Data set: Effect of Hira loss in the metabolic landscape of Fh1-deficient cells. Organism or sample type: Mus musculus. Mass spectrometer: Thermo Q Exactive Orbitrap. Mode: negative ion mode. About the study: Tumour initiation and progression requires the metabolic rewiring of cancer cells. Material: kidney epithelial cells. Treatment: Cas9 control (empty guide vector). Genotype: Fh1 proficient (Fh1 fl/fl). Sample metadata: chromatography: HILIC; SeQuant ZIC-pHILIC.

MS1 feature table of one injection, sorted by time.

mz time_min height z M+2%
374.774 17.05 8.4e4 - -
142.051 17.07 1.7e5 - -
107.934 17.07 1.3e5 - -
196.906 17.07 1.2e5 - -
156.943 17.07 9.9e4 - -
294.826 17.07 8.7e4 - -
174.918 17.09 3.0e5 - -
94.993 17.09 2.7e5 - -
72.968 17.09 8.9e4 - -
134.926 17.11 1.7e5 - -
136.962 17.11 1.0e5 - -
219.165 17.11 8.5e4 - -
116.929 17.13 1.5e5 - -
266.011 17.13 1.1e5 - -
190.892 17.13 1.1e5 - -
118.918 17.13 9.1e4 - -
134.047 17.15 1.2e5 - -
154.037 17.17 1.5e5 - -
125.900 17.17 1.0e5 - -
101.981 17.27 9.3e4 - -
76.970 17.29 2.7e5 - -
138.020 17.32 6.9e5 - -
78.959 17.38 2.6e5 - -
167.852 17.38 1.4e5 - -
400.869 17.38 9.6e4 - -
116.929 17.42 5.1e5 - -
75.009 17.42 2.6e5 - -
334.897 17.42 1.3e5 - -
146.966 17.44 2.9e5 - -
125.900 17.44 8.6e4 - -
139.007 17.46 5.5e5 - -
264.909 17.52 1.2e5 - -
338.989 17.52 8.9e4 - -
169.850 17.56 1.7e5 - -
85.029 17.58 2.8e5 - -
224.916 17.58 1.5e5 - -
268.740 17.58 9.0e4 - -
266.741 17.58 8.6e4 - -
93.035 17.60 9.5e5 - -
78.959 17.62 2.4e5 - -
103.999 17.76 1.9e5 - -
125.900 17.76 9.8e4 - -
505.990 17.76 9.1e4 - -
80.917 17.86 2.7e5 - -
124.041 17.88 4.6e5 - -
73.029 17.88 3.6e5 - -
93.035 17.90 9.7e5 - -
194.906 17.92 8.4e5 - -
96.977 17.94 1.6e5 - -
78.919 17.98 2.7e5 - -
142.917 17.98 1.4e5 - -
76.970 18.00 2.8e5 - -
444.200 18.00 1.7e5 - -
195.906 18.00 1.5e5 - -
116.929 18.05 5.9e5 - -
139.007 18.07 7.8e5 - -
140.920 18.07 1.4e5 - -
94.993 18.09 6.0e5 - -
80.917 18.11 2.8e5 - -
78.959 18.11 2.3e5 - -
139.007 18.15 8.1e5 - -
124.041 18.15 4.2e5 - -
93.035 18.27 9.2e5 - -
100.986 18.31 7.4e5 - -
78.959 18.33 2.2e5 - -
156.909 18.35 1.3e5 1 37
93.035 18.37 9.0e5 - -
154.948 18.41 4.1e5 - -
232.925 18.41 2.1e5 - -
130.087 18.45 4.3e5 - -
181.072 18.45 1.3e5 - -
118.051 18.47 3.7e5 - -
154.948 18.49 4.4e5 - -
174.955 18.49 1.7e5 - -
129.033 18.49 1.6e5 - -
94.993 18.51 7.0e5 - -
73.029 18.51 3.4e5 - -
133.014 18.51 2.8e5 - -
173.958 18.51 2.6e5 - -
195.051 18.53 1.4e5 - -
139.007 18.57 8.6e5 - -
78.959 18.61 2.1e5 - -
93.035 18.63 9.4e5 - -
174.947 18.67 1.5e5 - -
139.007 18.71 9.7e5 - -
94.993 18.71 7.4e5 - -
76.970 18.71 2.6e5 - -
76.970 18.84 2.5e5 - -
78.919 18.84 2.3e5 - -
93.035 18.90 9.3e5 - -
94.993 18.90 8.0e5 - -
116.929 18.90 6.4e5 - -
78.959 18.90 1.9e5 - -
170.997 18.94 1.0e6 - -
165.020 18.94 4.5e5 - -
235.954 18.94 2.2e5 - -
147.030 18.96 4.7e5 - -
129.033 18.96 1.9e5 - -
85.029 19.06 2.8e5 - -
139.007 19.08 1.1e6 - -
124.041 19.16 5.1e5 - -
172.026 19.18 8.6e4 - -
254.883 19.24 1.0e5 - -
111.009 19.26 2.8e5 - -
78.959 19.26 1.9e5 - -
139.007 19.28 1.1e6 - -
85.029 19.28 2.9e5 - -
93.035 19.30 9.9e5 - -
138.020 19.32 6.7e5 - -
80.965 19.32 2.4e5 - -
252.885 19.32 1.1e5 - -
145.014 19.32 9.0e4 - -
147.030 19.33 4.9e5 - -
78.959 19.33 1.7e5 - -
139.007 19.43 1.1e6 - -
94.993 19.43 9.0e5 - -
128.036 19.43 4.3e5 - -
118.009 19.43 9.7e4 - -
93.035 19.47 9.3e5 - -
308.058 19.47 1.1e5 - -
85.029 19.49 2.7e5 - -
306.077 19.49 1.9e5 - -
219.186 19.55 8.5e4 - -
93.035 19.57 9.6e5 - -
78.959 19.57 1.7e5 - -
90.971 19.61 2.4e5 - -
87.009 19.67 3.3e5 - -
78.959 19.71 1.7e5 - -
124.041 19.77 5.0e5 - -
164.072 19.77 1.1e5 - -
93.035 19.79 9.1e5 - -
129.033 19.79 2.0e5 - -
133.053 19.85 1.6e5 - -
78.959 19.87 1.7e5 - -
98.967 19.87 1.4e5 - -
156.949 19.87 9.8e4 - -
94.993 19.97 9.8e5 - -
124.041 19.97 5.2e5 - -
75.009 19.97 3.1e5 - -
85.029 19.97 2.7e5 - -
91.040 19.98 4.9e5 - -
71.014 19.98 1.3e5 - -
105.019 19.98 9.6e4 - -
93.035 20.00 9.1e5 - -
129.033 20.02 2.0e5 - -
78.959 20.02 1.5e5 - -
94.993 20.08 9.6e5 - -
118.051 20.14 4.2e5 - -
124.041 20.18 4.8e5 - -
93.035 20.24 9.7e5 - -
85.029 20.26 2.7e5 - -
80.965 20.26 2.4e5 - -
129.033 20.32 1.8e5 - -
78.959 20.36 1.4e5 - -
176.936 20.36 1.3e5 - -
124.041 20.40 5.0e5 - -
139.007 20.50 1.1e6 - -
94.993 20.56 1.0e6 - -
138.020 20.56 6.4e5 - -
91.040 20.56 4.8e5 - -
120.972 20.56 3.6e5 - -
80.965 20.56 2.5e5 - -
94.993 20.64 9.7e5 - -
406.903 20.64 1.8e5 1 -
250.948 20.64 1.3e5 - -
116.929 20.68 8.0e5 - -
93.035 20.71 9.9e5 - -
94.993 20.71 9.1e5 - -
129.033 20.71 1.5e5 - -
194.906 20.73 9.7e5 - -
78.919 20.73 3.7e5 - -
172.970 20.75 2.0e5 - -
195.906 20.75 1.6e5 - -
272.884 20.75 9.3e4 - -
117.929 20.77 8.4e4 - -
76.970 20.79 2.2e5 - -
93.035 20.85 9.7e5 - -
80.917 20.85 4.2e5 - -
93.035 20.93 9.6e5 - -
208.935 20.93 9.1e4 - -
125.900 20.93 8.6e4 - -
140.920 20.95 1.8e5 - -
235.122 20.95 1.1e5 - -
87.045 21.01 8.0e5 - -
142.917 21.01 2.1e5 - -
94.993 21.03 6.2e5 - -
78.919 21.03 4.5e5 - -
328.926 21.03 9.8e4 - -
111.000 21.09 1.2e5 - -
138.020 21.11 6.8e5 - -
80.917 21.11 4.7e5 - -
313.932 21.11 2.0e5 - -
361.261 21.11 9.7e4 - -
87.045 21.15 8.3e5 - -
125.900 21.21 1.3e5 - -
235.954 21.24 4.4e5 - -
252.885 21.24 2.9e5 - -
254.883 21.26 3.3e5 - -
96.970 21.28 7.6e5 - -
154.948 21.28 5.7e5 - -
138.020 21.32 7.1e5 - -
125.900 21.32 1.3e5 - -
93.035 21.40 1.0e6 - -
73.029 21.40 3.7e5 - -
76.970 21.40 2.3e5 - -
154.948 21.46 5.6e5 - -
125.900 21.46 1.5e5 - -
171.848 21.46 1.3e5 - -
78.919 21.50 3.5e5 - -
154.948 21.58 5.8e5 - -
146.966 21.60 2.0e5 - -
222.765 21.62 2.0e5 - -
80.917 21.64 3.5e5 - -
219.187 21.74 8.4e4 - -
167.852 21.76 2.9e5 - -
125.900 21.78 1.7e5 - -
93.035 21.80 1.1e6 - -
138.020 21.80 8.2e5 - -
76.970 21.82 1.8e5 - -
220.767 21.82 9.4e4 - -
80.917 21.83 3.4e5 - -
228.932 21.83 1.1e5 - -
139.007 21.87 1.0e6 - -
224.763 21.87 1.6e5 - -
106.041 21.95 8.8e4 - -
83.025 21.95 8.4e4 - -
93.035 22.03 1.0e6 - -
139.007 22.11 1.0e6 - -
138.020 22.11 7.4e5 - -
93.035 22.13 1.0e6 - -
93.035 22.25 1.1e6 - -
154.948 22.25 4.8e5 - -
87.045 22.27 9.4e5 - -
125.900 22.29 1.7e5 - -
154.948 22.39 4.8e5 - -
93.035 22.43 1.1e6 - -
139.007 22.52 1.0e6 - -
219.165 22.52 8.8e4 - -
138.020 22.56 7.8e5 - -
93.035 22.68 1.1e6 - -
219.186 22.70 9.0e4 - -
139.007 22.72 9.7e5 - -
125.900 22.82 1.4e5 - -
219.187 22.82 9.2e4 - -
154.948 22.86 4.2e5 - -
138.020 22.88 8.2e5 - -
154.948 22.98 4.4e5 - -
93.035 23.00 1.1e6 - -
139.007 23.02 1.0e6 - -
93.035 23.08 1.1e6 - -
404.189 23.15 9.2e4 - -
125.900 23.17 1.6e5 - -
93.035 23.51 1.0e6 - -
125.900 23.51 1.4e5 - -
125.900 23.72 1.4e5 - -
125.900 23.82 1.5e5 - -
93.035 23.86 1.0e6 - -
103.999 23.90 5.0e5 - -
93.035 23.96 1.1e6 - -
80.917 24.02 1.8e5 - -
139.007 24.04 1.1e6 - -
219.186 24.04 8.6e4 - -
93.035 24.08 1.1e6 - -
139.007 24.39 1.1e6 - -
125.900 24.41 1.3e5 - -
219.187 24.47 9.5e4 - -
93.035 24.63 1.1e6 - -
139.007 24.65 1.1e6 - -
125.900 24.73 1.6e5 - -
93.035 24.83 1.1e6 - -
103.999 24.96 6.4e5 - -
